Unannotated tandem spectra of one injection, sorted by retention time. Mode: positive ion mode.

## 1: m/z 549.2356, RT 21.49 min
{"mz": [171.206, 213.106, 231.284, 305.374, 323.207, 343.103, 347.238, 389.301, 447.264, 531.143],
 "int": [47, 46, 185, 90, 285, 53, 54, 50, 45, 1000]}

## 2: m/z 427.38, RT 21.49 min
{"mz": [129.028, 269.029, 286.973, 301.252, 315.211, 346.138, 381.149, 389.400, 409.164, 418.209],
 "int": [329, 1000, 376, 61, 64, 54, 186, 69, 208, 59]}

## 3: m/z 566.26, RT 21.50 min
{"mz": [213.045, 305.290, 323.034, 393.228, 434.219, 531.222, 534.535, 548.820, 549.445, 552.503],
 "int": [54, 84, 102, 64, 63, 1000, 110, 232, 135, 53]}

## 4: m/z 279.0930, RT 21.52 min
{"mz": [201.023, 202.078, 202.978, 219.270, 229.223, 258.938, 261.224, 262.243, 263.205, 265.329],
 "int": [920, 1000, 89, 118, 105, 107, 114, 161, 112, 160]}

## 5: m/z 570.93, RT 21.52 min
{"mz": [249.141, 316.906, 341.040, 345.122, 456.868, 525.112, 539.230, 552.277, 553.139, 562.903],
 "int": [60, 1000, 40, 318, 36, 39, 75, 71, 678, 46]}

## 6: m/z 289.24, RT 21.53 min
{"mz": [131.099, 133.141, 157.040, 203.107, 215.204, 221.045, 243.304, 248.071, 253.186, 271.083],
 "int": [123, 144, 143, 888, 162, 332, 134, 157, 148, 1000]}

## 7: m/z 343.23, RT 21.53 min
{"mz": [183.184, 207.257, 211.177, 227.133, 236.975, 255.301, 265.118, 301.277, 307.290, 325.177],
 "int": [88, 68, 77, 91, 79, 86, 69, 65, 99, 1000]}

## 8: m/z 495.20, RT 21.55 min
{"mz": [205.154, 324.066, 325.234, 336.886, 397.302, 401.337, 466.915, 477.296, 478.004, 486.316],
 "int": [358, 758, 730, 656, 699, 334, 355, 1000, 555, 634]}

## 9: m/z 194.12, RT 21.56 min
{"mz": [57.971, 99.853, 134.913, 152.927, 159.159, 166.009, 176.017, 176.996, 179.117, 181.886],
 "int": [118, 63, 380, 1000, 56, 533, 113, 41, 139, 45]}

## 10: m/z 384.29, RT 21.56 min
{"mz": [175.003, 286.843, 298.250, 307.303, 309.227, 322.197, 336.800, 338.342, 366.310, 367.001],
 "int": [828, 138, 120, 134, 206, 205, 1000, 320, 243, 240]}

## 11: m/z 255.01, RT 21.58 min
{"mz": [87.958, 125.017, 129.952, 135.054, 209.088, 211.207, 213.185, 227.008, 234.117, 237.050],
 "int": [1000, 44, 78, 52, 67, 50, 75, 75, 70, 632]}

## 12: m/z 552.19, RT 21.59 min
{"mz": [214.166, 231.906, 303.962, 307.161, 482.540, 491.895, 505.881, 531.616, 533.380, 534.681],
 "int": [404, 385, 771, 419, 256, 279, 1000, 254, 864, 343]}

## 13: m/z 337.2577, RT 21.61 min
{"mz": [319.167, 320.304],
 "int": [1000, 182]}

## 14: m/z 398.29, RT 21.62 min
{"mz": [201.144, 225.228, 263.198, 281.155, 286.188, 299.258, 313.270, 331.203, 336.773, 366.454],
 "int": [339, 201, 313, 310, 173, 463, 1000, 366, 363, 671]}

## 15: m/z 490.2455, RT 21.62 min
{"mz": [235.137, 273.123, 324.047, 326.129, 355.216, 381.091, 431.480, 433.031, 435.404, 447.088],
 "int": [317, 1000, 469, 230, 531, 385, 356, 897, 334, 311]}

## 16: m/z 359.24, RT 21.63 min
{"mz": [197.056, 278.289, 313.200, 316.813, 318.017, 323.216, 331.143, 340.230, 341.191, 343.149],
 "int": [150, 78, 143, 138, 232, 276, 164, 104, 1000, 91]}

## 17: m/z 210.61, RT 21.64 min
{"mz": [119.017, 167.130, 168.114, 168.982, 177.990, 182.010, 184.931, 193.104, 194.192, 195.114],
 "int": [321, 284, 696, 1000, 405, 614, 294, 720, 900, 430]}

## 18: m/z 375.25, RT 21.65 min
{"mz": [213.123, 221.090, 263.112, 291.992, 302.161, 325.252, 333.032, 339.131, 343.220, 357.075],
 "int": [1000, 184, 199, 151, 149, 540, 223, 176, 684, 856]}

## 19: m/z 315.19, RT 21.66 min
{"mz": [185.101, 186.944, 225.206, 240.987, 259.066, 261.220, 269.285, 270.185, 279.232, 297.237],
 "int": [172, 187, 204, 364, 380, 196, 133, 480, 206, 1000]}

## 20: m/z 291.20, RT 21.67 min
{"mz": [175.209, 183.225, 199.226, 201.141, 217.079, 219.160, 225.113, 237.151, 255.166, 273.102],
 "int": [126, 180, 158, 409, 161, 723, 95, 463, 674, 1000]}

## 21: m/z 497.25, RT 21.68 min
{"mz": [318.968, 325.211, 365.385, 437.208, 451.080, 461.333, 464.895, 468.988, 475.180, 479.064],
 "int": [120, 1000, 75, 343, 87, 147, 98, 605, 191, 530]}

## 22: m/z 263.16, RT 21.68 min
{"mz": [157.074, 175.162, 177.150, 207.191, 217.195, 221.156, 222.042, 227.290, 245.081, 263.156],
 "int": [315, 419, 395, 361, 544, 410, 334, 297, 1000, 576]}

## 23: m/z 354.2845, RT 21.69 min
{"mz": [103.991, 174.880, 176.066, 272.142, 277.155, 314.088, 319.289, 327.364, 337.144, 337.757],
 "int": [149, 1000, 308, 114, 286, 135, 223, 197, 825, 141]}

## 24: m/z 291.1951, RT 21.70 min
{"mz": [200.246, 202.166, 218.260, 219.143, 220.089, 233.066, 238.080, 256.079, 274.156, 275.139],
 "int": [119, 79, 74, 1000, 228, 73, 236, 280, 614, 94]}

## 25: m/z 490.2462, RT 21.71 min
{"mz": [245.177, 343.055, 359.760, 374.419, 431.184, 432.248, 442.174, 471.339, 472.204, 473.257],
 "int": [334, 376, 445, 396, 437, 1000, 181, 145, 195, 218]}

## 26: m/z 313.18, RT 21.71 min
{"mz": [204.909, 211.073, 227.092, 253.190, 267.029, 271.021, 271.961, 276.906, 279.983, 295.337],
 "int": [196, 244, 195, 580, 629, 388, 164, 190, 192, 1000]}

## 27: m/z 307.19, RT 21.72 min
{"mz": [165.027, 181.203, 192.944, 232.882, 233.983, 247.121, 248.187, 265.147, 289.074, 290.112],
 "int": [135, 154, 434, 141, 101, 336, 123, 201, 1000, 723]}

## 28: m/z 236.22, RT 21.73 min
{"mz": [177.078, 180.145, 194.861, 198.076, 213.000, 218.217, 219.097, 221.200],
 "int": [33, 85, 37, 123, 33, 35, 1000, 73]}

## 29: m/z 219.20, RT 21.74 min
{"mz": [88.904, 100.916, 107.035, 119.021, 128.900, 144.920, 162.963, 178.033, 201.175, 203.133],
 "int": [441, 50, 68, 41, 72, 1000, 501, 111, 138, 262]}

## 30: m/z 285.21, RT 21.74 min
{"mz": [94.915, 158.936, 171.076, 229.201, 241.210, 249.176, 257.111, 264.129, 267.212, 269.284],
 "int": [58, 56, 79, 200, 59, 185, 100, 81, 1000, 64]}

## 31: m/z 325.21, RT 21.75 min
{"mz": [155.016, 268.081, 269.160, 288.962, 307.105],
 "int": [58, 166, 1000, 35, 106]}

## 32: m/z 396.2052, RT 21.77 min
{"mz": [247.980, 263.877, 284.123, 338.131, 338.835, 349.836, 351.128, 355.196, 368.073, 378.129],
 "int": [419, 417, 451, 434, 315, 245, 537, 926, 289, 1000]}

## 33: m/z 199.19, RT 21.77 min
{"mz": [96.934, 97.968, 111.016, 153.198, 157.152, 158.021, 162.879, 167.166, 170.976, 181.102],
 "int": [199, 255, 241, 220, 564, 1000, 196, 157, 175, 800]}

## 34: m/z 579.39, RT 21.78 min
{"mz": [291.103, 309.144, 543.185, 561.155],
 "int": [76, 126, 417, 1000]}

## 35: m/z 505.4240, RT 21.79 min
{"mz": [349.302, 361.284, 363.327, 375.296, 377.258, 389.459, 407.319, 421.268, 469.394, 487.332],
 "int": [119, 119, 206, 379, 253, 247, 122, 199, 1000, 996]}

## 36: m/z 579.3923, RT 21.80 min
{"mz": [291.138, 292.198, 309.044, 309.913, 543.108, 544.167, 561.213, 562.221],
 "int": [119, 67, 120, 63, 291, 509, 1000, 983]}

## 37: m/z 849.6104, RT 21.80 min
{"mz": [579.214, 831.677, 847.684],
 "int": [1000, 37, 79]}

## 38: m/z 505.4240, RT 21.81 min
{"mz": [364.369, 375.410, 376.360, 378.311, 390.238, 408.367, 422.319, 470.443, 488.381, 489.227],
 "int": [148, 137, 407, 202, 207, 158, 236, 895, 1000, 189]}

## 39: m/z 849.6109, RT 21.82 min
{"mz": [291.137, 533.307, 561.282, 579.217, 580.249, 612.581, 790.467, 813.466, 814.074],
 "int": [204, 115, 93, 816, 1000, 71, 82, 99, 160]}

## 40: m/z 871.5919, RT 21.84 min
{"mz": [519.882, 601.251, 619.208, 853.700],
 "int": [188, 1000, 97, 366]}

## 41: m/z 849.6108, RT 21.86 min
{"mz": [274.996, 292.072, 437.169, 519.051, 580.198, 581.323, 791.032, 805.098, 805.892, 833.081],
 "int": [157, 330, 291, 292, 501, 1000, 302, 216, 291, 183]}

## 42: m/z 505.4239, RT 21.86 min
{"mz": [259.142, 371.301, 377.379, 379.385, 386.198, 387.298, 423.162, 471.544, 489.304, 490.168],
 "int": [450, 186, 275, 211, 117, 121, 173, 823, 1000, 232]}

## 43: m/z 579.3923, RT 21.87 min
{"mz": [291.128, 292.071, 309.236, 310.212, 311.241, 544.176, 545.297, 562.227, 563.268],
 "int": [77, 48, 87, 78, 32, 391, 332, 1000, 744]}

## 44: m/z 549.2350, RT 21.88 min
{"mz": [171.137, 213.106, 231.158, 305.137, 323.132, 415.194, 505.346, 530.556, 531.258],
 "int": [37, 136, 190, 39, 299, 60, 37, 31, 1000]}

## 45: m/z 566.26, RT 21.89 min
{"mz": [231.248, 242.959, 321.189, 323.195, 531.117, 547.649, 548.296, 549.093, 556.626, 557.361],
 "int": [198, 66, 59, 190, 1000, 63, 72, 391, 190, 99]}

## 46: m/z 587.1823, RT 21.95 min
{"mz": [287.077, 315.254, 361.173, 393.162, 399.823, 453.102, 492.158, 527.165, 529.385, 569.103],
 "int": [845, 228, 332, 196, 143, 167, 228, 1000, 148, 469]}

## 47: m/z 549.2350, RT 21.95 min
{"mz": [305.313, 323.061, 324.204, 416.361, 497.779, 503.584, 514.163, 532.127, 532.967, 540.808],
 "int": [96, 109, 357, 112, 110, 111, 102, 1000, 164, 107]}

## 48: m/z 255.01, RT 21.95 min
{"mz": [87.888, 130.147, 135.155, 195.159, 197.225, 211.198, 213.176, 219.113, 237.060, 243.047],
 "int": [1000, 119, 70, 104, 96, 119, 113, 125, 532, 133]}

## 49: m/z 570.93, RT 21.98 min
{"mz": [316.903, 345.307, 348.058, 490.893, 524.250, 525.074, 529.874, 547.936, 552.554, 553.304],
 "int": [1000, 457, 45, 62, 53, 83, 43, 36, 145, 403]}

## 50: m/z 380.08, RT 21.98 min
{"mz": [167.858, 213.217, 317.298, 334.392, 338.322, 347.055, 362.143],
 "int": [844, 1000, 38, 41, 37, 38, 74]}

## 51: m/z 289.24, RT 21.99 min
{"mz": [144.990, 159.114, 160.972, 203.126, 204.061, 220.987, 248.044, 269.064, 271.133, 272.191],
 "int": [475, 292, 156, 1000, 189, 564, 761, 224, 625, 297]}

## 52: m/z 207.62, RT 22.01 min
{"mz": [145.120, 149.095, 151.043, 165.131, 166.012, 167.033, 189.033, 190.220, 191.036, 192.125],
 "int": [275, 760, 167, 426, 224, 440, 1000, 448, 226, 400]}

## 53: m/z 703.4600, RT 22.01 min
{"mz": [219.135, 225.088, 263.094, 286.261, 373.101, 389.256, 639.036, 643.998, 667.133, 685.498],
 "int": [322, 183, 222, 173, 729, 184, 417, 162, 137, 1000]}

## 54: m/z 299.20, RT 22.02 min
{"mz": [171.147, 216.960, 225.269, 239.217, 243.072, 253.236, 254.130, 263.161, 271.284, 281.264],
 "int": [84, 62, 113, 171, 97, 188, 67, 248, 107, 1000]}

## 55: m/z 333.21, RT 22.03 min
{"mz": [129.075, 223.230, 249.116, 251.283, 279.138, 283.190, 287.165, 297.156, 301.355, 315.012],
 "int": [81, 87, 166, 151, 200, 99, 116, 518, 164, 1000]}

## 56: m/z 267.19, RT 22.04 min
{"mz": [137.138, 149.021, 153.028, 165.062, 185.008, 217.041, 221.142, 225.047, 249.147],
 "int": [195, 695, 31, 39, 130, 81, 92, 43, 1000]}

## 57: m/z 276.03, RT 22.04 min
{"mz": [168.032, 169.909, 188.910, 230.234, 234.924, 247.167, 248.225, 257.085, 258.041, 258.915],
 "int": [97, 611, 96, 107, 1000, 159, 124, 357, 282, 119]}

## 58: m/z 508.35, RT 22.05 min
{"mz": [296.257, 363.244, 377.918, 378.664, 390.973, 428.015, 463.068, 473.315, 490.520, 491.078],
 "int": [272, 605, 272, 333, 451, 638, 348, 1000, 815, 932]}

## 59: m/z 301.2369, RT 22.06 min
{"mz": [94.980, 140.962, 144.922, 172.980, 185.000, 240.998, 251.067, 255.237, 269.068, 283.139],
 "int": [34, 71, 36, 590, 31, 64, 397, 64, 1000, 924]}

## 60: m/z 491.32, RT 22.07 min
{"mz": [197.007, 303.012, 351.428, 360.850, 393.315, 432.812, 445.918, 472.771, 473.454, 479.307],
 "int": [287, 337, 400, 409, 422, 277, 469, 469, 1000, 864]}

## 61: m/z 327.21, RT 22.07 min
{"mz": [137.085, 149.167, 228.189, 249.278, 271.037, 277.298, 280.843, 285.228, 291.237, 309.130],
 "int": [73, 98, 155, 66, 128, 82, 152, 90, 108, 1000]}

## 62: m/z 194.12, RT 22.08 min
{"mz": [57.931, 99.973, 134.973, 150.998, 151.907, 152.848, 166.009, 176.105, 179.018, 184.990],
 "int": [127, 91, 320, 69, 51, 1000, 402, 49, 32, 38]}

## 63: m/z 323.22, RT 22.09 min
{"mz": [133.075, 218.105, 231.242, 241.169, 263.175, 268.238, 288.077, 291.253, 305.227, 306.103],
 "int": [165, 192, 884, 168, 251, 906, 237, 301, 693, 1000]}

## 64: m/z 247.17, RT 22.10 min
{"mz": [124.101, 131.149, 132.988, 145.136, 147.118, 187.129, 188.964, 201.077, 211.149, 229.090],
 "int": [82, 175, 135, 604, 116, 103, 105, 158, 316, 1000]}

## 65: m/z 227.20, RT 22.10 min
{"mz": [80.945, 94.993, 106.999, 108.993, 120.946, 135.106, 149.107, 171.116, 185.052, 191.074],
 "int": [222, 488, 286, 1000, 377, 561, 396, 213, 277, 550]}

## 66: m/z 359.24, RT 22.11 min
{"mz": [185.106, 187.012, 247.140, 247.808, 276.122, 291.146, 299.200, 313.196, 317.905, 341.226],
 "int": [165, 164, 283, 74, 302, 82, 130, 156, 443, 1000]}

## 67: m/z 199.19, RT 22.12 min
{"mz": [69.036, 82.935, 95.014, 97.005, 121.098, 122.117, 153.122, 157.155, 157.933, 181.113],
 "int": [252, 339, 303, 271, 352, 209, 489, 198, 675, 1000]}

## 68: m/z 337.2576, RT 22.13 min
{"mz": [173.225, 185.184, 217.144, 277.108, 279.317, 291.281, 295.875, 305.135, 319.179, 322.062],
 "int": [72, 62, 72, 101, 113, 79, 60, 57, 1000, 82]}

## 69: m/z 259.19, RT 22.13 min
{"mz": [124.115, 128.936, 147.016, 181.164, 197.227, 198.899, 217.139, 217.884, 223.229, 241.121],
 "int": [48, 339, 955, 69, 51, 77, 114, 79, 134, 1000]}

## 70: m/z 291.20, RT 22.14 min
{"mz": [148.999, 159.147, 161.156, 175.092, 177.055, 227.165, 231.057, 237.038, 255.176, 273.160],
 "int": [147, 110, 123, 79, 301, 91, 409, 112, 354, 1000]}

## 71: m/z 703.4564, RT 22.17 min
{"mz": [406.662, 408.949, 483.360, 484.349, 486.397, 622.482, 646.802, 654.317, 686.746, 695.462],
 "int": [806, 415, 410, 1000, 246, 258, 141, 497, 209, 716]}

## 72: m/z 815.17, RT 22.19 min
{"mz": [585.391, 609.250, 701.083, 756.870, 758.668],
 "int": [385, 198, 1000, 717, 868]}

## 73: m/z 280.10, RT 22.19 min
{"mz": [163.015, 201.205, 201.956, 203.081, 219.109, 220.081, 245.171, 261.114, 262.017, 263.069],
 "int": [138, 258, 323, 167, 126, 180, 451, 138, 251, 1000]}

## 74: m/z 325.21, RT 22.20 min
{"mz": [155.024, 251.169, 268.107, 269.196, 307.200, 310.360],
 "int": [36, 33, 334, 1000, 95, 34]}

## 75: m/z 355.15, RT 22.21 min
{"mz": [102.957, 174.923, 284.162, 299.112, 300.017, 312.220, 313.194, 337.118, 340.195, 341.161],
 "int": [74, 129, 37, 350, 41, 37, 32, 52, 1000, 136]}

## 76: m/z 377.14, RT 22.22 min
{"mz": [213.986, 322.141, 331.382, 333.290, 335.171, 340.174, 341.281, 356.722, 358.424, 359.134],
 "int": [201, 199, 271, 244, 171, 185, 189, 316, 551, 1000]}

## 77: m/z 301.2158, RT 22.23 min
{"mz": [185.991, 215.261, 242.168, 245.128, 260.269, 265.139, 266.304, 283.118, 284.228, 284.989],
 "int": [140, 138, 130, 166, 145, 549, 557, 533, 1000, 257]}

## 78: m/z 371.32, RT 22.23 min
{"mz": [129.008, 146.988, 258.862, 284.250, 328.755, 332.932, 335.222, 339.219, 345.007, 352.999],
 "int": [412, 257, 814, 101, 123, 136, 1000, 102, 177, 194]}

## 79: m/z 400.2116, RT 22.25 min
{"mz": [227.015, 312.108, 345.186, 354.141, 355.246, 362.383, 365.226, 370.144, 371.387, 381.928],
 "int": [52, 173, 52, 73, 1000, 47, 46, 45, 37, 91]}

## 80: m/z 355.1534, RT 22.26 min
{"mz": [281.136, 284.136, 299.117, 300.067, 340.109, 341.157, 342.236],
 "int": [31, 54, 488, 160, 1000, 535, 42]}

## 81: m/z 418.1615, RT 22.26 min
{"mz": [220.986, 286.146, 357.929, 371.023, 372.034, 376.776, 382.157, 385.905, 399.110, 409.084],
 "int": [292, 332, 212, 252, 297, 326, 212, 433, 1000, 226]}

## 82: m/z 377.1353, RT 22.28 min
{"mz": [144.976, 254.995, 289.150, 296.210, 322.144, 333.286, 347.169, 359.057, 360.308, 360.882],
 "int": [220, 81, 394, 165, 84, 128, 101, 144, 90, 1000]}

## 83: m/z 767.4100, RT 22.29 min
{"mz": [377.164, 413.263, 514.115, 699.113, 707.174, 749.480],
 "int": [1000, 62, 49, 51, 98, 64]}

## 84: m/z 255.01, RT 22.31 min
{"mz": [87.868, 119.010, 130.167, 172.196, 195.022, 198.183, 209.953, 213.179, 236.156, 237.026],
 "int": [1000, 74, 170, 89, 64, 62, 85, 173, 148, 847]}

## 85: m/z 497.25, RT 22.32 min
{"mz": [325.151, 416.840, 437.355, 450.983, 454.255, 454.910, 461.184, 478.287, 479.215, 488.792],
 "int": [410, 119, 41, 67, 52, 55, 418, 49, 1000, 95]}

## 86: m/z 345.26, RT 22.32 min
{"mz": [197.078, 211.108, 217.074, 264.105, 271.013, 300.191, 304.071, 306.179, 309.112, 327.247],
 "int": [81, 54, 65, 237, 43, 75, 72, 50, 787, 1000]}

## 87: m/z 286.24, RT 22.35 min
{"mz": [176.111, 212.178, 226.271, 233.131, 240.011, 244.137, 254.070, 268.149, 269.098, 271.136],
 "int": [141, 128, 116, 75, 258, 66, 215, 696, 1000, 84]}

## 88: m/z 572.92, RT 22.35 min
{"mz": [316.963, 317.843, 318.902, 369.288, 388.737, 530.039, 537.063, 554.130, 554.687, 555.299],
 "int": [376, 123, 1000, 47, 41, 66, 51, 63, 58, 122]}

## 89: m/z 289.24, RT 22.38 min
{"mz": [144.976, 161.108, 179.132, 203.126, 220.908, 225.157, 239.197, 247.966, 271.129, 274.267],
 "int": [162, 164, 392, 283, 655, 252, 234, 408, 1000, 337]}

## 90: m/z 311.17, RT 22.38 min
{"mz": [149.064, 267.151, 293.018],
 "int": [1000, 34, 117]}

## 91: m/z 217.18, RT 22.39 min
{"mz": [135.106, 157.141, 160.915, 170.896, 174.911, 176.088, 184.940, 199.072, 200.054, 204.860],
 "int": [226, 442, 320, 248, 571, 608, 549, 1000, 313, 327]}

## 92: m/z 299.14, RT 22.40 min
{"mz": [125.118, 175.003, 225.225, 253.105, 271.224, 281.175],
 "int": [105, 1000, 48, 63, 56, 239]}

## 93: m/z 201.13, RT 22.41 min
{"mz": [94.874, 118.980, 157.084, 158.988, 159.936, 171.062, 172.094, 173.001, 183.091, 186.051],
 "int": [289, 281, 112, 312, 125, 173, 53, 1000, 233, 87]}

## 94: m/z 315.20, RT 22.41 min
{"mz": [184.881, 187.035, 227.067, 241.038, 255.192, 269.148, 279.180, 297.183, 300.252],
 "int": [39, 1000, 58, 75, 40, 260, 33, 261, 34]}

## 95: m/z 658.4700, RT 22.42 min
{"mz": [274.911, 349.114, 448.301, 514.763, 529.223, 581.203, 598.258, 620.765, 625.492, 641.312],
 "int": [471, 374, 397, 1000, 488, 219, 376, 385, 671, 773]}

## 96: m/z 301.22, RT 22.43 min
{"mz": [135.109, 159.025, 173.070, 187.151, 237.174, 241.206, 255.106, 259.165, 265.141, 283.218],
 "int": [106, 141, 203, 134, 328, 192, 270, 140, 403, 1000]}

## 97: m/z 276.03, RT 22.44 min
{"mz": [168.047, 169.069, 170.042, 215.039, 216.078, 220.779, 233.965, 235.046, 257.168, 258.196],
 "int": [167, 226, 618, 138, 212, 129, 188, 1000, 590, 204]}

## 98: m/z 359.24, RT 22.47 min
{"mz": [235.040, 277.280, 278.193, 285.073, 317.159, 317.801, 323.274, 328.973, 340.280, 341.227],
 "int": [64, 96, 155, 124, 63, 123, 88, 65, 193, 1000]}

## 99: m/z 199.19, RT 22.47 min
{"mz": [82.870, 83.945, 97.016, 97.933, 108.114, 111.033, 156.977, 157.898, 163.092, 181.041],
 "int": [130, 140, 203, 165, 125, 123, 184, 423, 207, 1000]}

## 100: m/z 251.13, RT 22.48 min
{"mz": [149.011, 176.995, 191.192, 195.131, 204.932, 209.931, 215.155, 233.029],
 "int": [46, 1000, 39, 89, 552, 34, 62, 96]}

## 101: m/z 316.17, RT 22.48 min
{"mz": [99.082, 187.083, 188.138, 228.228, 238.087, 242.250, 270.194, 271.272, 298.211, 299.149],
 "int": [34, 558, 1000, 55, 45, 60, 224, 130, 159, 293]}

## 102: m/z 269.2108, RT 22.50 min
{"mz": [154.977, 156.064, 225.940, 252.051],
 "int": [327, 426, 75, 1000]}

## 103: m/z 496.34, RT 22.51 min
{"mz": [184.034, 295.211, 326.340, 360.367, 365.138, 409.441, 433.312, 449.341, 465.251, 478.276],
 "int": [591, 103, 115, 76, 111, 166, 115, 149, 90, 1000]}

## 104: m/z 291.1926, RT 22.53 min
{"mz": [147.057, 177.215, 199.066, 210.909, 216.133, 231.973, 235.295, 249.087, 272.222, 273.138],
 "int": [195, 130, 148, 121, 114, 101, 181, 102, 123, 1000]}

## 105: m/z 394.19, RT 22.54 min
{"mz": [150.087, 247.002, 284.261, 293.150, 296.320, 321.820, 328.714, 345.216, 352.873, 375.394],
 "int": [379, 194, 205, 252, 203, 279, 278, 298, 1000, 191]}

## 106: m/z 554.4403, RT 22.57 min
{"mz": [215.846, 276.232, 290.698, 308.221, 363.239, 396.113, 396.954, 518.104, 535.597, 536.568],
 "int": [306, 588, 425, 428, 316, 639, 603, 740, 350, 1000]}

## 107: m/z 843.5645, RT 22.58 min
{"mz": [575.293, 576.351],
 "int": [501, 1000]}

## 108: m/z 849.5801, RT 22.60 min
{"mz": [559.488, 563.293, 581.344, 598.951, 728.914, 731.568, 802.720],
 "int": [304, 87, 1000, 110, 71, 88, 118]}

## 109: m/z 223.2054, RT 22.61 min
{"mz": [80.969, 94.987, 112.973, 120.972, 122.975, 135.037, 140.993, 176.976, 205.116],
 "int": [67, 48, 93, 102, 88, 64, 1000, 90, 124]}

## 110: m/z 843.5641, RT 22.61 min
{"mz": [575.338, 576.340, 577.411],
 "int": [214, 630, 1000]}

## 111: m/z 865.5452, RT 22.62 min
{"mz": [597.356],
 "int": [1000]}

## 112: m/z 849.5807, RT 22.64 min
{"mz": [581.481, 582.247, 628.208, 746.296, 757.114, 831.705, 833.208],
 "int": [247, 1000, 127, 112, 139, 392, 158]}

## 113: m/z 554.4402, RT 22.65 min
{"mz": [230.261, 291.096, 309.000, 443.225, 451.339, 476.234, 495.369, 500.324, 536.583, 537.132],
 "int": [497, 256, 288, 1000, 480, 290, 322, 353, 258, 940]}

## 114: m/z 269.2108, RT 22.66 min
{"mz": [155.079, 156.024, 157.078, 225.975, 250.945, 253.050],
 "int": [163, 200, 286, 433, 71, 1000]}

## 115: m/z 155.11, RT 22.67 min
{"mz": [66.922, 80.952, 82.938, 92.985, 95.009, 98.932, 108.970, 110.919, 112.937, 137.039],
 "int": [372, 164, 226, 103, 277, 453, 354, 127, 1000, 106]}

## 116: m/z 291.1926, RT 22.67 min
{"mz": [169.853, 200.080, 219.160, 234.246, 248.172, 248.908, 250.013, 278.264],
 "int": [49, 48, 1000, 49, 32, 52, 137, 57]}

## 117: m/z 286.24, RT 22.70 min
{"mz": [128.086, 156.070, 157.162, 174.070, 217.228, 226.035, 252.965, 258.182, 268.163, 269.078],
 "int": [206, 1000, 170, 270, 278, 163, 178, 461, 706, 779]}

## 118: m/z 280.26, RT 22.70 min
{"mz": [128.050, 149.162, 156.180, 175.149, 179.124, 201.066, 201.977, 245.143, 262.173, 263.158],
 "int": [40, 43, 46, 36, 36, 50, 131, 513, 64, 1000]}

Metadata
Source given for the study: sea water
Acquired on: TSQ Vantage (Thermo Scientific)
Sample: setting: coastal bay, surface water; method: reverse phase LC, TSQ Vantage SRM, ESI; material: surface seawater
Project: MetaboLights MTBLS293 - GNPS Metabolites from surface seawater collected in Narragansett Bay
Accession: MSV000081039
